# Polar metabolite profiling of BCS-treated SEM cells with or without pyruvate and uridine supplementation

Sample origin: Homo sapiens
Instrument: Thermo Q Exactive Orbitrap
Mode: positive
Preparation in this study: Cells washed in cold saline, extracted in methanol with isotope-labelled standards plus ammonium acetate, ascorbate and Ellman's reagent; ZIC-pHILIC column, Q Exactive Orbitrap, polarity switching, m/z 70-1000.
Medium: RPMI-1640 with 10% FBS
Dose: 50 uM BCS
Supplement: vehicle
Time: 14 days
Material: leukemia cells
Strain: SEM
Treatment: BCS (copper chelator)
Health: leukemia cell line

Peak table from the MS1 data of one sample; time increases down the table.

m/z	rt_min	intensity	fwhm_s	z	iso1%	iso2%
234.096	8.29	1.2e5	22	-	-	-
167.034	8.29	1.2e5	21	-	-	-
118.050	8.29	1.0e5	16	-	-	-
239.066	8.29	1.0e5	16	-	-	-
356.960	8.29	9.6e4	9	-	-	-
297.068	8.29	8.8e4	10	-	-	-
139.075	8.29	8.6e4	25	-	-	-
123.080	8.29	8.1e4	36	-	-	-
248.076	8.29	7.5e4	22	-	-	-
100.039	8.29	7.4e4	13	-	-	-
103.058	8.29	7.4e4	12	-	-	-
142.050	8.29	6.9e4	12	-	-	-
154.050	8.29	6.8e4	33	-	-	-
193.133	8.29	6.3e4	68	-	-	-
101.071	8.29	5.7e4	23	-	-	-
719.052	8.32	6.0e5	12	-	-	-
293.097	8.32	5.0e5	12	-	-	-
501.052	8.32	4.9e5	10	-	-	-
393.048	8.32	4.8e5	12	-	-	-
233.076	8.32	4.8e5	39	-	-	-
144.029	8.32	4.8e5	10	-	-	-
497.058	8.32	4.8e5	12	-	-	-
391.051	8.32	4.4e5	12	-	-	-
241.059	8.32	4.4e5	18	-	-	-
128.034	8.32	4.0e5	10	-	-	-
287.043	8.32	3.8e5	12	-	-	-
248.016	8.32	3.8e5	12	-	-	-
176.055	8.32	3.7e5	9	-	-	-
189.039	8.32	3.7e5	10	-	-	-
283.049	8.32	3.6e5	13	-	-	-
147.029	8.32	3.3e5	6	-	-	-
230.006	8.32	3.2e5	13	-	-	-
247.043	8.32	3.2e5	13	-	-	-
707.069	8.32	3.0e5	12	-	-	-
450.046	8.32	3.0e5	9	-	-	-
129.018	8.32	2.8e5	7	-	-	-
111.007	8.32	2.8e5	12	-	-	-
235.092	8.32	2.6e5	12	-	-	-
181.037	8.32	2.6e5	12	-	-	-
233.026	8.32	2.6e5	9	-	-	-
293.037	8.32	2.5e5	10	-	-	-
162.039	8.32	2.4e5	12	-	-	-
503.049	8.32	2.3e5	10	-	-	-
157.013	8.32	2.3e5	10	-	-	-
389.054	8.32	2.2e5	12	-	-	-
406.130	8.32	2.2e5	13	-	-	-
158.044	8.32	2.0e5	6	-	-	-
243.054	8.32	1.9e5	15	-	-	-
215.066	8.32	1.9e5	12	-	-	-
294.081	8.32	1.9e5	24	-	-	-
344.039	8.32	1.8e5	12	-	-	-
495.061	8.32	1.8e5	10	-	-	-
193.047	8.32	1.8e5	13	-	-	-
244.081	8.32	1.8e5	10	-	-	-
276.070	8.32	1.7e5	21	-	-	-
658.062	8.32	1.6e5	10	-	-	-
140.034	8.32	1.6e5	6	-	-	-
399.086	8.32	1.6e5	19	-	-	-
289.040	8.32	1.5e5	10	-	-	-
384.148	8.32	1.5e5	10	-	-	-
660.059	8.32	1.4e5	9	-	-	-
315.079	8.32	1.3e5	9	-	-	-
134.019	8.32	1.3e5	18	-	-	-
138.055	8.32	1.3e5	15	-	-	-
383.091	8.32	1.3e5	13	-	-	-
79.228	8.32	1.2e5	10	-	-	-
605.060	8.32	1.2e5	9	-	-	-
112.039	8.32	1.2e5	13	-	-	-
130.061	8.32	1.1e5	15	-	-	-
79.007	8.32	1.0e5	10	-	-	-
231.144	8.32	1.0e5	13	-	-	-
607.057	8.32	1.0e5	10	-	-	-
271.043	8.32	9.9e4	12	-	-	-
213.094	8.32	9.6e4	15	-	-	-
79.450	8.32	9.6e4	10	-	-	-
230.046	8.32	9.6e4	9	-	-	-
322.075	8.32	9.4e4	33	-	-	-
251.987	8.32	9.0e4	12	-	-	-
222.112	8.32	9.0e4	110	-	-	-
270.118	8.32	8.6e4	22	-	-	-
216.086	8.32	7.9e4	22	-	-	-
366.974	8.32	7.6e4	10	-	-	-
154.086	8.32	7.3e4	21	-	-	-
260.076	8.32	7.2e4	19	-	-	-
166.071	8.34	3.7e5	26	-	-	-
236.013	8.34	3.6e5	20	-	-	-
259.092	8.34	3.1e5	14	-	-	-
277.102	8.34	2.5e5	24	-	-	-
194.102	8.34	1.8e5	33	-	-	-
162.076	8.34	1.8e5	26	-	-	-
129.138	8.34	1.3e5	48	-	-	-
362.064	8.34	1.3e5	8	-	-	-
202.071	8.34	1.2e5	15	-	-	-
220.081	8.34	1.1e5	16	-	-	-
359.011	8.34	1.1e5	9	-	-	-
189.985	8.34	1.1e5	11	-	-	-
190.071	8.34	1.1e5	16	-	-	-
174.076	8.34	1.0e5	15	-	-	-
301.077	8.34	9.8e4	17	-	-	-
268.102	8.34	8.9e4	27	-	-	-
662.056	8.34	8.8e4	10	-	-	-
505.047	8.34	7.5e4	9	-	-	-
684.195	8.34	7.5e4	39	-	-	-
327.077	8.34	7.2e4	110	-	-	-
472.238	8.34	7.1e4	15	-	-	-
198.149	8.34	7.1e4	35	-	-	-
126.055	8.34	5.8e4	17	-	-	-
246.000	8.37	3.3e5	23	-	-	-
182.027	8.37	1.7e5	24	-	-	-
114.055	8.37	9.9e4	21	-	-	-
414.043	8.37	8.8e4	11	-	-	-
200.037	8.37	8.3e4	24	-	-	-
353.053	8.37	7.1e4	8	-	-	-
285.057	8.37	6.7e4	21	-	-	-
449.037	8.37	6.2e4	8	-	-	-
319.075	8.39	5.3e5	11	1	11	-
410.071	8.39	2.2e5	12	-	-	-
134.081	8.39	2.1e5	12	-	-	-
196.073	8.39	2.0e5	26	-	-	-
236.149	8.39	1.3e5	9	-	-	-
146.081	8.39	1.2e5	20	-	-	-
405.060	8.39	8.5e4	12	-	-	-
361.207	8.39	7.5e4	9	-	-	-
409.075	8.39	5.1e4	6	-	-	-
230.113	8.42	9.3e4	26	-	-	-
174.087	8.42	5.5e4	9	-	-	-
229.043	8.42	4.2e4	11	-	-	-
302.097	8.44	2.6e5	14	-	-	-
192.086	8.44	2.3e5	12	-	-	-
322.105	8.44	1.6e5	14	1	19	-
319.123	8.44	7.7e4	8	-	-	-
169.122	8.44	4.3e4	29	-	-	-
118.065	8.44	4.1e4	14	-	-	-
666.128	8.47	2.1e5	12	1	28	-
235.153	8.47	4.2e4	9	-	-	-
133.086	8.47	4.1e4	14	-	-	-
233.113	8.47	4.1e4	15	-	-	-
314.084	8.50	3.8e5	11	-	-	-
166.090	8.50	1.6e5	23	-	-	-
291.068	8.50	7.3e4	15	-	-	-
236.112	8.50	7.1e4	14	-	-	-
330.057	8.50	6.5e4	9	-	-	-
332.074	8.50	5.8e4	11	-	-	-
206.102	8.50	5.0e4	14	-	-	-
213.087	8.50	4.8e4	21	-	-	-
189.123	8.50	4.2e4	9	-	-	-
247.139	8.52	4.7e5	14	1	10	-
123.988	8.52	2.8e5	12	-	-	-
178.071	8.52	9.0e4	14	-	-	-
143.995	8.52	8.8e4	12	-	-	-
347.057	8.52	5.2e4	12	-	-	-
219.097	8.55	4.0e5	14	-	-	-
185.963	8.55	2.0e5	14	-	-	-
563.107	8.55	1.8e5	11	1	28	-
187.107	8.55	8.5e4	17	-	-	-
346.122	8.55	7.0e4	11	-	-	-
191.102	8.57	1.8e5	11	-	-	-
205.118	8.57	1.7e5	11	-	-	-
201.087	8.57	6.4e4	14	-	-	-
307.025	8.57	4.9e4	9	-	-	-
344.107	8.60	1.8e5	9	-	-	-
225.048	8.60	1.4e5	11	-	-	-
167.081	8.60	6.8e4	33	-	-	-
255.008	8.60	6.5e4	24	-	-	-
167.045	8.60	5.3e4	9	-	-	-
213.048	8.60	4.1e4	20	-	-	-
274.091	8.62	5.4e5	17	1	14	-
348.067	8.62	1.5e5	12	-	-	-
185.055	8.62	1.4e5	12	-	-	-
311.107	8.62	1.3e5	12	-	-	-
327.102	8.62	9.6e4	12	-	-	-
319.062	8.62	9.1e4	26	-	-	-
120.061	8.62	7.2e4	9	-	-	-
174.997	8.62	6.2e4	30	-	-	-
581.007	8.62	4.6e4	12	-	-	-
316.117	8.62	4.4e4	9	-	-	-
277.200	8.62	4.1e4	18	-	-	-
452.320	8.62	4.1e4	14	-	-	-
292.102	8.65	4.2e5	14	1	13	-
124.072	8.65	1.6e5	12	-	-	-
429.168	8.65	6.9e4	9	-	-	-
162.997	8.65	6.5e4	14	-	-	-
179.128	8.65	4.2e4	17	-	-	-
234.982	8.65	4.0e4	9	-	-	-
196.064	8.67	2.1e5	11	-	-	-
401.212	8.67	1.3e5	15	-	-	-
249.184	8.67	7.4e4	27	-	-	-
165.080	8.67	6.9e4	6	-	-	-
196.126	8.67	6.1e4	26	-	-	-
354.075	8.67	5.7e4	11	-	-	-
457.302	8.67	4.7e4	18	-	-	-
97.076	8.67	4.7e4	18	-	-	-
202.144	8.67	4.6e4	21	-	-	-
120.055	8.70	1.3e5	208	-	-	-
328.113	8.70	1.1e5	14	-	-	-
367.091	8.70	1.1e5	23	-	-	-
165.094	8.70	9.8e4	9	-	-	-
179.037	8.70	7.6e4	6	-	-	-
152.128	8.70	7.4e4	32	-	-	-
322.123	8.70	7.2e4	6	-	-	-
293.010	8.70	6.8e4	10	-	-	-
176.139	8.70	6.6e4	23	-	-	-
256.175	8.70	6.6e4	35	-	-	-
141.138	8.70	6.5e4	36	-	-	-
178.159	8.70	6.1e4	27	-	-	-
513.124	8.70	5.9e4	9	-	-	-
431.382	8.70	5.5e4	23	-	-	-
230.174	8.70	4.9e4	18	-	-	-
236.997	8.70	4.9e4	15	-	-	-
88.112	8.72	4.4e5	15	-	-	-
132.061	8.72	4.0e5	10	-	-	-
132.059	8.72	2.0e5	18	-	-	-
210.042	8.72	1.1e5	6	-	-	-
211.019	8.72	8.1e4	9	-	-	-
158.165	8.72	8.0e4	59	-	-	-
279.092	8.72	7.5e4	21	-	-	-
304.247	8.72	5.2e4	27	-	-	-
123.040	8.75	1.9e5	32	-	-	-
343.151	8.75	1.4e5	13	-	-	-
81.044	8.75	7.0e4	20	-	-	-
317.180	8.75	6.7e4	12	-	-	-
228.232	8.75	6.2e4	27	-	-	-
143.154	8.75	6.2e4	33	-	-	-
138.066	8.75	5.8e4	7	-	-	-
185.165	8.75	5.6e4	20	-	-	-
377.164	8.75	4.9e4	27	-	-	-
159.149	8.75	4.3e4	26	-	-	-
176.091	8.77	4.9e5	10	-	-	-
371.040	8.77	3.1e5	12	-	-	-
133.062	8.77	2.8e5	13	-	-	-
375.196	8.77	2.0e5	12	-	-	-
366.130	8.77	1.3e5	7	-	-	-
377.048	8.77	9.7e4	9	-	-	-
218.110	8.77	8.6e4	70	-	-	-
452.319	8.77	7.6e4	10	-	-	-
537.165	8.77	6.9e4	20	-	-	-
370.195	8.77	6.3e4	12	-	-	-
306.128	8.77	5.5e4	9	-	-	-
665.160	8.77	5.3e4	6	-	-	-
151.111	8.77	5.2e4	29	-	-	-
186.148	8.77	4.4e4	21	-	-	-
114.055	8.80	5.8e5	16	-	-	-
358.070	8.80	1.7e5	13	-	-	-
164.067	8.80	1.3e5	29	-	-	-
120.043	8.80	9.1e4	9	-	-	-
544.173	8.80	8.5e4	18	-	-	-
123.100	8.80	7.6e4	98	-	-	-
193.158	8.80	7.0e4	26	-	-	-
687.138	8.80	6.7e4	6	-	-	-
175.090	8.80	6.3e4	27	-	-	-
174.112	8.80	5.8e4	24	-	-	-
328.010	8.80	5.4e4	30	-	-	-
760.209	8.80	4.0e4	7	-	-	-
332.145	8.82	1.2e5	16	-	-	-
114.066	8.82	1.1e5	12	-	-	-
73.065	8.82	8.6e4	201	-	-	-
97.991	8.82	8.0e4	26	-	-	-
141.091	8.82	7.1e4	30	-	-	-
134.117	8.82	5.7e4	9	-	-	-
372.115	8.82	5.7e4	12	-	-	-
159.112	8.82	5.1e4	22	-	-	-
187.069	8.82	4.8e4	18	-	-	-
165.051	8.82	4.7e4	10	-	-	-
130.105	8.82	4.1e4	9	-	-	-
133.073	8.85	2.9e5	12	-	-	-
135.095	8.85	2.3e5	12	-	-	-
284.105	8.85	1.6e5	7	-	-	-
115.123	8.85	9.8e4	66	-	-	-
138.091	8.85	7.0e4	24	-	-	-
137.096	8.85	4.7e4	10	-	-	-
124.999	8.87	5.1e5	7	-	-	-
175.072	8.87	4.3e5	10	-	-	-
294.108	8.87	3.6e5	9	-	-	-
132.072	8.87	2.7e5	7	-	-	-
362.082	8.87	2.1e5	10	-	-	-
688.107	8.87	1.9e5	9	-	-	-
120.044	8.87	1.1e5	9	-	-	-
95.101	8.87	1.1e5	15	-	-	-
139.018	8.87	7.7e4	46	-	-	-
758.211	8.87	7.7e4	21	-	-	-
157.133	8.87	7.5e4	39	-	-	-
352.319	8.87	5.7e4	33	-	-	-
110.289	8.87	4.6e4	6	-	-	-
128.143	8.90	5.4e5	36	-	-	-
164.091	8.90	5.0e5	19	-	-	-
83.060	8.90	2.7e5	92	-	-	-
134.081	8.90	2.3e5	15	-	-	-
98.984	8.90	2.1e5	10	-	-	-
165.080	8.90	1.2e5	21	-	-	-
309.128	8.90	1.1e5	7	-	-	-
176.080	8.90	8.5e4	10	-	-	-
442.126	8.92	5.7e5	6	-	-	-
184.073	8.92	4.8e5	12	-	-	-
297.056	8.92	3.7e5	7	-	-	-
214.032	8.92	3.5e5	7	-	-	-
259.107	8.92	3.5e5	10	-	-	-
416.059	8.92	3.4e5	4	-	-	-
234.076	8.92	3.2e5	7	-	-	-
86.096	8.92	2.0e5	7	-	-	-
319.062	8.92	1.8e5	7	-	-	-
758.073	8.92	1.7e5	15	-	-	-
157.073	8.92	1.6e5	7	-	-	-
101.016	8.92	1.5e5	6	-	-	-
127.019	8.92	1.4e5	16	-	-	-
83.270	8.92	1.1e5	34	-	-	-
71.073	8.92	1.0e5	7	-	-	-
167.092	8.92	9.2e4	16	-	-	-
144.065	8.92	8.8e4	31	-	-	-
117.076	8.92	8.6e4	25	-	-	-
430.089	8.92	8.6e4	22	-	-	-
207.159	8.92	5.8e4	36	-	-	-
293.097	8.95	5.9e5	18	-	-	-
148.003	8.95	5.7e5	19	-	-	-
523.047	8.95	5.2e5	10	-	-	-
173.055	8.95	4.2e5	13	-	-	-
278.086	8.95	3.6e5	27	-	-	-
275.087	8.95	3.4e5	15	-	-	-
273.018	8.95	3.0e5	13	-	-	-
266.086	8.95	2.8e5	7	-	-	-
155.045	8.95	2.8e5	9	-	-	-
430.106	8.95	2.6e5	10	-	-	-
277.102	8.95	2.5e5	13	-	-	-
263.076	8.95	2.2e5	10	-	-	-
258.054	8.95	2.1e5	19	-	-	-
84.043	8.95	2.0e5	15	-	-	-
168.011	8.95	2.0e5	22	-	-	-
230.095	8.95	1.9e5	12	-	-	-
775.064	8.95	1.7e5	10	-	-	-
182.027	8.95	1.5e5	10	-	-	-
458.084	8.95	1.5e5	12	-	-	-
305.058	8.95	1.4e5	15	-	-	-
374.039	8.95	1.3e5	24	-	-	-
74.013	8.95	1.1e5	6	-	-	-
296.096	8.95	1.1e5	19	-	-	-
376.066	8.95	1.0e5	13	-	-	-
233.026	8.95	8.5e4	9	-	-	-
115.050	8.95	6.5e4	41	-	-	-
773.068	8.97	5.8e5	9	-	-	-
144.982	8.97	5.1e5	77	-	-	-
387.034	8.97	4.5e5	9	2	45	-
208.045	8.97	2.9e5	16	-	-	-
214.995	8.97	2.5e5	16	-	-	-
127.021	8.97	2.3e5	9	-	-	-
176.055	8.97	2.2e5	15	-	-	-
414.058	8.97	2.2e5	24	-	-	-
432.567	8.97	2.1e5	4	-	-	-
861.106	8.97	1.9e5	10	-	-	-
195.053	8.97	1.9e5	10	-	-	-
334.069	8.97	1.7e5	7	-	-	-
293.040	8.97	1.6e5	7	-	-	-
294.081	8.97	1.6e5	13	-	-	-
284.096	8.97	1.5e5	13	-	-	-
178.071	8.97	1.3e5	13	-	-	-
628.071	8.97	1.1e5	6	-	-	-
164.055	8.97	1.0e5	7	-	-	-
488.233	8.97	9.9e4	13	-	-	-
324.021	8.97	9.7e4	13	-	-	-
118.050	8.97	9.4e4	15	-	-	-
245.065	8.97	8.9e4	9	-	-	-
217.081	8.97	8.5e4	10	-	-	-
439.032	8.97	8.4e4	10	-	-	-
393.289	8.97	8.1e4	31	-	-	-
562.097	8.97	6.5e4	9	-	-	-
450.992	8.97	5.7e4	9	-	-	-
398.031	8.99	4.6e5	12	1	38	-
626.075	8.99	4.4e5	9	-	-	-
376.049	8.99	4.0e5	10	-	-	-
167.048	8.99	4.0e5	13	-	-	-
108.011	8.99	2.8e5	13	-	-	-
388.032	8.99	2.3e5	7	-	-	-
253.032	8.99	2.1e5	10	-	-	-
270.009	8.99	1.8e5	6	-	-	-
751.085	8.99	1.8e5	7	-	-	-
362.019	8.99	1.8e5	15	-	-	-
146.980	8.99	1.7e5	82	-	-	-
143.048	8.99	1.6e5	13	-	-	-
567.558	8.99	1.3e5	9	-	-	-
215.066	8.99	1.3e5	10	-	-	-
169.085	8.99	9.4e4	36	-	-	-
307.064	8.99	9.1e4	7	-	-	-
377.987	8.99	8.0e4	7	-	-	-
330.007	8.99	7.9e4	15	-	-	-
156.029	9.02	4.5e5	15	-	-	-
146.045	9.02	3.3e5	16	-	-	-
611.080	9.02	2.6e5	13	-	-	-
322.075	9.02	2.4e5	24	-	-	-
333.101	9.02	2.4e5	12	-	-	-
115.039	9.02	2.2e5	16	-	-	-
389.010	9.02	2.1e5	19	-	-	-
128.034	9.02	1.8e5	24	-	-	-
476.068	9.02	1.7e5	13	-	-	-
449.035	9.02	1.3e5	12	-	-	-
237.107	9.02	1.2e5	7	-	-	-
222.097	9.02	1.2e5	10	-	-	-
504.552	9.02	1.1e5	10	-	-	-
293.195	9.02	9.2e4	25	-	-	-
173.091	9.02	7.8e4	16	-	-	-
207.061	9.02	7.5e4	16	-	-	-
85.028	9.04	6.2e5	19	-	-	-
111.007	9.04	5.5e5	19	-	-	-
